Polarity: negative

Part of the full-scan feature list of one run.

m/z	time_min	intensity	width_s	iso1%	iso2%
101.018	5.82	3.0e0	3	-	-
115.920	5.83	2.0e1	5	-	-
101.940	5.83	9.1e0	5	-	-
218.862	5.83	7.1e0	7	-	-
145.930	5.83	1.0e1	4	-	-
683.372	5.83	3.0e0	5	-	-
464.094	5.84	2.4e1	3	-	-
102.946	5.85	1.8e1	6	-	-
100.928	5.85	1.4e1	4	-	-
535.296	5.85	1.0e1	6	-	-
555.094	5.85	8.1e0	5	-	-
190.925	5.85	7.1e0	5	-	-
881.306	5.85	3.0e0	4	-	-
427.157	5.86	2.2e1	7	-	-
115.917	5.86	2.1e1	13	-	-
465.105	5.86	1.2e1	5	-	-
617.299	5.86	3.0e0	3	-	-
173.866	5.89	9.5e0	5	-	-
677.128	5.89	2.2e1	10	-	-
165.902	5.89	3.0e0	6	-	-
713.183	5.90	3.0e0	4	-	-
103.920	5.91	1.4e1	13	-	-
178.977	5.91	1.2e1	13	-	-
127.868	5.91	7.1e0	7	-	-
118.991	5.92	5.0e0	4	-	-
125.868	5.93	1.0e1	2	-	-
180.894	5.93	4.1e0	4	-	-
584.258	5.93	4.1e0	5	-	-
134.987	5.94	1.2e1	3	-	-
555.030	5.94	1.1e1	5	-	-
145.928	5.94	1.0e1	4	-	-
114.931	5.94	4.1e0	4	-	-
431.118	5.96	1.3e1	4	-	-
661.228	5.96	1.3e1	4	-	-
483.195	5.96	4.1e0	5	-	-
497.068	5.96	4.1e0	5	-	-
263.858	5.97	3.0e0	6	-	-
114.939	5.97	3.0e0	4	-	-
571.256	5.99	1.4e1	7	-	-
837.313	5.99	7.1e0	5	-	-
635.256	5.99	4.1e0	3	-	-
367.088	6.00	1.4e1	4	-	-
471.191	6.00	1.2e1	4	-	-
133.014	6.00	9.1e0	2	-	-
645.236	6.00	8.1e0	5	-	-
115.920	6.00	2.2e1	11	-	-
572.235	6.00	1.2e1	5	-	-
488.111	6.00	1.1e1	6	-	-
342.098	6.00	9.1e0	3	-	-
577.030	6.01	1.1e1	6	-	-
959.291	6.01	1.0e1	3	-	-
575.291	6.01	7.9e0	4	-	-
478.554	6.01	3.0e0	4	-	-
100.929	6.02	1.5e1	4	-	-
152.895	6.02	6.5e0	4	-	-
263.858	6.02	3.0e0	6	-	-
591.009	6.03	2.7e1	6	-	-
102.950	6.03	2.2e1	4	-	-
162.981	6.03	1.8e1	11	-	-
541.019	6.03	1.1e1	3	-	-
663.289	6.03	6.1e0	6	-	-
354.096	6.04	2.1e1	4	-	-
587.033	6.04	1.6e1	6	-	-
190.934	6.04	6.1e0	4	-	-
496.081	6.05	1.3e1	6	-	-
125.918	6.05	3.0e0	4	-	-
541.048	6.05	1.1e1	6	-	-
427.081	6.05	5.9e0	4	-	-
101.025	6.05	4.1e0	6	-	-
450.058	6.06	4.1e0	5	-	-
487.123	6.07	2.7e1	3	-	-
103.916	6.08	1.3e1	5	-	-
753.195	6.08	5.5e0	5	-	-
617.267	6.09	7.6e0	5	-	-
225.895	6.10	4.1e0	5	-	-
430.121	6.11	2.5e1	6	-	-
118.992	6.11	9.1e0	6	-	-
125.871	6.12	1.5e1	9	-	-
559.310	6.12	8.1e0	4	-	-
134.891	6.12	5.3e0	4	-	-
101.948	6.12	4.1e0	4	-	-
145.927	6.13	1.1e1	7	-	-
519.310	6.14	3.5e1	7	-	-
521.317	6.14	2.6e1	3	-	-
206.969	6.14	1.9e1	5	-	-
117.929	6.14	1.6e1	3	-	-
123.901	6.14	5.1e0	5	-	-
114.933	6.15	7.1e0	5	-	-
178.975	6.16	1.1e1	6	-	-
378.774	6.16	4.1e0	4	-	-
162.837	6.16	3.0e0	7	-	-
262.851	6.16	7.1e0	3	-	-
225.110	6.17	2.4e1	6	-	-
103.917	6.17	1.4e1	3	-	-
520.323	6.17	1.0e1	4	-	-
551.165	6.18	1.7e1	6	-	-
563.348	6.18	1.3e1	3	-	-
442.115	6.18	1.0e1	3	-	-
790.222	6.18	8.3e0	3	-	-
760.230	6.18	6.4e0	5	-	-
218.864	6.19	9.1e0	4	-	-
134.986	6.20	1.2e1	6	-	-
122.889	6.20	6.1e0	5	-	-
521.320	6.21	2.5e1	5	-	-
559.287	6.21	8.1e0	5	-	-
521.330	6.22	2.6e1	10	-	-
123.897	6.22	6.1e0	5	-	-
690.087	6.22	1.2e1	6	-	-
162.837	6.22	3.0e0	7	-	-
103.919	6.23	1.4e1	7	-	-
677.123	6.24	1.4e1	6	-	-
617.267	6.24	9.8e0	4	-	-
102.944	6.25	1.8e1	4	-	-
524.341	6.26	6.1e0	4	-	-
661.255	6.29	1.0e1	6	-	-
147.892	6.29	4.1e0	5	-	-
173.873	6.30	1.1e1	5	-	-
138.007	6.30	5.0e0	4	-	-
615.263	6.32	1.3e1	5	-	-
134.991	6.32	1.2e1	5	-	-
125.872	6.33	1.6e1	7	-	-
162.982	6.33	1.5e1	11	-	-
172.871	6.33	5.1e0	5	-	-
577.326	6.33	7.1e0	5	-	-
133.010	6.34	1.2e1	4	-	-
135.901	6.34	1.1e1	4	-	-
681.184	6.34	4.1e0	5	-	-
592.154	6.35	1.7e1	5	-	-
428.003	6.35	4.1e0	4	-	-
113.019	6.36	5.1e0	6	-	-
642.106	6.37	1.6e1	6	-	-
592.172	6.37	1.4e1	6	-	-
643.096	6.37	1.0e1	5	-	-
145.921	6.37	8.1e0	9	-	-
115.006	6.37	7.1e0	6	-	-
438.018	6.38	2.9e1	3	-	-
101.020	6.38	5.6e0	4	-	-
206.965	6.38	2.0e1	4	-	-
185.034	6.38	1.8e1	3	-	-
144.920	6.38	9.1e0	4	-	-
575.306	6.39	3.0e0	3	-	-
118.993	6.40	5.1e0	6	-	-
203.057	6.41	8.1e0	3	-	-
122.891	6.42	5.1e0	4	-	-
617.249	6.43	1.4e1	8	-	-
103.916	6.43	1.1e1	3	-	-
125.874	6.43	1.4e1	3	-	-
563.326	6.43	1.1e1	3	-	-
115.921	6.44	2.0e1	6	-	-
519.315	6.45	1.8e1	6	-	-
183.014	6.47	1.5e1	11	-	-
173.863	6.47	8.9e0	5	-	-
178.971	6.48	1.3e1	3	-	-
125.879	6.49	1.3e1	8	-	-
134.985	6.50	1.1e1	5	-	-
103.919	6.51	1.5e1	8	-	-
163.905	6.51	3.0e0	4	-	-
624.186	6.52	1.5e1	3	-	-
117.930	6.52	9.9e0	3	-	-
217.862	6.53	1.0e1	2	-	-
492.106	6.54	4.1e0	6	-	-
625.204	6.55	1.0e1	4	-	-
471.183	6.56	2.8e1	5	-	-
206.974	6.58	1.7e1	5	-	-
101.024	6.58	3.0e0	5	-	-
127.869	6.59	1.2e1	4	-	-
125.925	6.59	6.1e0	3	-	-
102.946	6.60	2.4e1	13	-	-
179.104	6.60	1.2e1	6	-	-
183.007	6.60	1.3e1	4	-	-
471.174	6.61	2.1e1	5	-	-
217.855	6.61	1.0e1	4	-	-
218.872	6.62	8.1e0	4	-	-
114.931	6.62	7.6e0	9	-	-
106.989	6.62	3.0e0	4	-	-
217.849	6.63	7.1e0	5	-	-
225.113	6.64	2.2e1	8	-	-
135.899	6.64	1.2e1	2	-	-
134.984	6.64	9.7e0	9	-	-
604.336	6.64	6.1e0	3	-	-
117.928	6.65	1.3e1	8	-	-
445.137	6.65	2.7e1	5	-	-
605.344	6.65	1.1e1	8	-	-
145.928	6.65	1.0e1	3	-	-
573.282	6.65	7.1e0	5	-	-
677.126	6.66	8.1e0	4	-	-
619.323	6.67	8.1e0	5	-	-
206.969	6.68	1.4e1	6	-	-
178.982	6.68	8.8e0	4	-	-
603.316	6.69	1.4e1	4	-	-
162.979	6.71	1.6e1	4	-	-
228.156	6.71	7.1e0	4	-	-
178.975	6.72	6.7e0	5	-	-
100.934	6.73	1.5e1	10	-	-
145.933	6.73	1.2e1	4	-	-
122.891	6.73	6.1e0	4	-	-
144.877	6.75	4.1e0	4	-	-
446.132	6.76	1.8e1	6	-	-
114.939	6.76	1.0e1	6	-	-
262.861	6.76	7.1e0	4	-	-
179.105	6.76	6.1e0	4	-	-
118.986	6.76	6.1e0	6	-	-
162.891	6.76	5.2e0	6	-	-
125.928	6.76	6.1e0	3	-	-
575.286	6.77	4.1e0	6	-	-
160.894	6.77	3.6e0	4	-	-
162.839	6.79	8.9e0	9	-	-
118.992	6.79	6.8e0	7	-	-
229.012	6.81	4.1e0	4	-	-
112.982	6.82	7.1e0	8	-	-
159.882	6.82	3.0e0	3	-	-
133.011	6.82	3.0e0	3	-	-
563.326	6.82	4.1e0	4	-	-
117.930	6.83	1.8e1	10	-	-
100.930	6.83	1.5e1	7	-	-
125.872	6.85	1.8e1	5	-	-
503.281	6.85	5.1e0	4	-	-
543.323	6.86	6.1e0	7	-	-
170.829	6.86	5.1e0	4	-	-
100.933	6.87	2.0e1	7	-	-
479.242	6.88	1.2e1	8	-	-
225.890	6.88	5.1e0	4	-	-
352.858	6.88	4.1e0	5	-	-
135.899	6.89	9.1e0	4	-	-
491.078	6.89	9.0e0	6	-	-
611.324	6.89	3.0e0	5	-	-
490.074	6.90	1.5e1	5	-	-
218.872	6.90	1.0e1	4	-	-
444.130	6.91	3.4e1	3	-	-
162.986	6.91	1.1e1	4	-	-
136.893	6.91	6.9e0	5	-	-
145.929	6.92	1.2e1	5	-	-
125.872	6.93	2.3e1	3	-	-
146.932	6.93	1.6e1	10	-	-
144.924	6.93	1.1e1	5	-	-
125.929	6.93	1.0e1	3	-	-
141.866	6.93	6.1e0	7	-	-
603.339	6.93	7.8e0	7	-	-
115.920	6.94	2.2e1	7	-	-
117.928	6.95	1.4e1	5	-	-
262.862	6.95	9.1e0	3	-	-
134.896	6.96	1.2e1	5	-	-
134.985	6.96	1.2e1	7	-	-
561.318	6.96	4.1e0	4	-	-
176.850	6.97	6.3e0	6	-	-
183.013	6.98	1.6e1	7	-	-
103.918	6.98	1.4e1	12	-	-
125.870	6.98	1.8e1	2	-	-
135.898	6.98	1.1e1	7	-	-
190.922	6.98	9.1e0	5	-	-
159.861	6.98	6.1e0	5	-	-
206.969	7.00	2.2e1	6	-	-
174.874	7.00	1.2e1	4	-	-
199.854	7.03	7.1e0	4	-	-
207.833	7.03	6.8e0	4	-	-
162.978	7.04	1.4e1	7	-	-
101.938	7.04	4.4e0	4	-	-
102.946	7.04	2.1e1	6	-	-
587.321	7.05	4.1e0	4	-	-
118.992	7.06	1.0e1	7	-	-
125.931	7.08	6.6e0	6	-	-
100.933	7.09	1.9e1	11	-	-
161.861	7.09	6.4e0	3	-	-
183.015	7.09	1.2e1	4	-	-
115.919	7.10	2.3e1	9	-	-
127.869	7.10	1.4e1	7	-	-
162.833	7.10	7.1e0	6	-	-
112.983	7.12	8.1e0	3	-	-
123.900	7.12	8.1e0	7	-	-
129.873	7.13	5.5e0	4	-	-
183.008	7.14	1.1e1	4	-	-
103.921	7.15	1.5e1	10	-	-
134.989	7.15	9.1e0	3	-	-
141.866	7.15	7.1e0	6	-	-
162.892	7.15	5.1e0	4	-	-
206.974	7.17	2.2e1	7	-	-
134.892	7.17	1.1e1	5	-	-
601.310	7.18	9.1e0	4	-	-
183.011	7.20	1.6e1	2	-	-
174.876	7.20	1.1e1	5	-	-
125.873	7.21	3.1e1	16	-	-
161.869	7.21	6.2e0	7	-	-
127.935	7.21	3.7e0	6	-	-
162.837	7.23	1.2e1	6	-	-
134.895	7.23	1.1e1	9	-	-
118.986	7.25	6.1e0	3	-	-
144.925	7.26	1.3e1	6	-	-
115.922	7.26	2.4e1	3	-	-
134.984	7.26	1.1e1	16	-	-
178.973	7.26	1.0e1	7	-	-
677.150	7.26	6.1e0	4	-	-
127.867	7.27	2.0e1	7	-	-
183.016	7.27	1.8e1	5	-	-
160.842	7.27	1.1e1	10	-	-
172.868	7.27	1.0e1	9	-	-
101.921	7.27	3.0e0	6	-	-
173.872	7.29	1.1e1	6	-	-
136.888	7.31	8.1e0	7	-	-
162.981	7.31	1.4e1	5	-	-
135.901	7.32	9.1e0	3	-	-
174.870	7.33	1.5e1	4	-	-
101.941	7.33	6.0e0	3	-	-
159.864	7.33	5.1e0	5	-	-
206.973	7.35	1.9e1	5	-	-
145.931	7.35	1.6e1	3	-	-
152.905	7.35	7.1e0	3	-	-
102.948	7.36	2.7e1	53	-	-
183.011	7.36	1.3e1	6	-	-
144.921	7.36	1.0e1	4	-	-
127.869	7.37	1.6e1	10	-	-
217.854	7.37	5.1e0	3	-	-
458.148	7.37	2.9e1	10	-	-
117.928	7.38	1.8e1	18	-	-
173.866	7.39	1.6e1	4	-	-
117.925	7.41	1.8e1	6	-	-
164.834	7.42	5.1e0	4	-	-
145.927	7.42	1.4e1	6	-	-
114.932	7.44	9.1e0	3	-	-
118.993	7.44	7.1e0	5	-	-
125.872	7.45	2.2e1	4	-	-
242.173	7.46	1.8e1	13	-	-
134.893	7.47	1.6e1	6	-	-
218.863	7.47	6.2e0	2	-	-
183.011	7.48	1.1e1	7	-	-
174.871	7.49	8.4e0	6	-	-
206.978	7.51	1.2e1	5	-	-
161.043	7.51	4.1e0	3	-	-
168.834	7.52	4.1e0	3	-	-
100.933	7.53	1.5e1	3	-	-
165.901	7.53	4.1e0	3	-	-
136.890	7.54	6.2e0	4	-	-
123.898	7.54	5.1e0	4	-	-
183.015	7.55	1.5e1	11	-	-
225.902	7.55	4.2e0	8	-	-
118.989	7.56	6.0e0	6	-	-
103.919	7.57	1.5e1	15	-	-
178.971	7.59	8.1e0	3	-	-
143.107	7.60	1.3e1	4	-	-
145.931	7.60	9.1e0	5	-	-
141.873	7.60	6.9e0	5	-	-
172.830	7.60	6.1e0	5	-	-
125.931	7.61	9.1e0	4	-	-
187.847	7.61	5.1e0	3	-	-
125.873	7.62	2.1e1	4	-	-
146.936	7.62	1.8e1	7	-	-
206.970	7.63	2.1e1	21	-	-
162.983	7.63	1.5e1	10	-	-
118.994	7.64	7.7e0	5	-	-
173.872	7.65	1.0e1	4	-	-
134.982	7.65	9.7e0	4	-	-
145.927	7.66	9.9e0	2	-	-
141.867	7.67	8.9e0	3	-	-
577.082	7.68	9.1e0	5	-	-
576.085	7.68	9.1e0	5	-	-
207.830	7.68	5.8e0	6	-	-
101.941	7.68	5.1e0	5	-	-
136.877	7.69	4.1e0	5	-	-
190.919	7.70	8.1e0	3	-	-
187.974	7.70	7.0e0	10	-	-
205.834	7.70	9.4e0	2	-	-
127.871	7.71	1.7e1	3	-	-
159.863	7.72	1.0e1	3	-	-
163.851	7.72	7.1e0	4	-	-
118.008	7.72	4.1e0	3	-	-
129.866	7.72	4.1e0	5	-	-
124.894	7.72	3.0e0	4	-	-
604.376	7.73	3.0e0	5	-	-
262.853	7.75	1.2e1	3	-	-
161.862	7.75	6.4e0	5	-	-
126.881	7.75	5.1e0	3	-	-
112.984	7.75	5.1e0	4	-	-
206.977	7.76	1.9e1	7	-	-
125.925	7.76	9.1e0	7	-	-
118.991	7.76	7.1e0	10	-	-
136.895	7.77	1.1e1	3	-	-
173.868	7.77	1.1e1	9	-	-
141.871	7.77	7.1e0	5	-	-
562.097	7.78	1.4e1	4	-	-
162.977	7.78	1.1e1	5	-	-
172.866	7.78	7.0e0	3	-	-
119.908	7.80	4.1e0	3	-	-
101.939	7.80	9.0e0	2	-	-
179.840	7.81	4.1e0	5	-	-
563.091	7.85	2.2e1	3	-	-
151.882	7.85	6.1e0	3	-	-
160.839	7.86	8.1e0	4	-	-
162.835	7.86	1.2e1	10	-	-
118.927	7.86	1.1e1	4	-	-
170.834	7.87	8.2e0	4	-	-
207.834	7.87	6.1e0	3	-	-
125.930	7.88	1.0e1	8	-	-
101.935	7.88	6.4e0	5	-	-
162.984	7.90	1.2e1	6	-	-
174.881	7.91	1.1e1	6	-	-
141.872	7.91	6.1e0	5	-	-
178.980	7.91	1.4e1	7	-	-
531.266	7.91	7.1e0	4	-	-
157.870	7.92	6.1e0	3	-	-
187.980	7.92	4.1e0	3	-	-
160.839	7.93	9.0e0	5	-	-
